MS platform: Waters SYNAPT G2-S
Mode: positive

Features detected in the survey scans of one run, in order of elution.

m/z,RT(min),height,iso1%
125.071,9.80,5.1e2,-
437.296,9.80,4.8e2,-
305.155,9.80,4.7e2,-
353.267,9.80,4.1e2,-
251.127,9.80,3.7e2,-
268.850,9.80,3.6e2,-
180.113,9.80,3.4e2,-
149.107,9.80,3.3e2,-
221.115,9.80,2.8e2,-
181.095,9.80,2.5e2,-
349.272,9.85,5.4e2,-
273.133,9.85,4.6e2,-
274.171,9.85,4.6e2,-
245.136,9.85,4.3e2,-
199.094,9.85,4.0e2,-
136.022,9.85,3.7e2,-
307.152,9.85,3.2e2,-
221.163,9.85,3.0e2,-
277.105,9.85,2.9e2,-
388.850,9.85,2.9e2,-
133.077,9.85,2.5e2,-
200.239,9.85,1.4e2,-
207.111,9.93,8.4e2,-
413.322,9.93,7.8e2,-
138.103,9.93,7.7e2,-
379.114,9.93,5.9e2,-
498.899,9.93,4.9e2,-
343.171,9.93,3.6e2,-
161.108,9.93,3.2e2,-
258.138,9.93,2.7e2,-
162.112,9.93,2.2e2,-
204.124,9.93,1.7e2,-
136.088,9.99,3.8e2,-
624.841,9.99,2.8e2,-
271.115,9.99,2.7e2,-
437.186,10.05,7.6e2,-
279.157,10.05,3.6e2,-
465.317,10.05,2.9e2,-
103.075,10.05,2.8e2,-
405.175,10.05,2.3e2,-
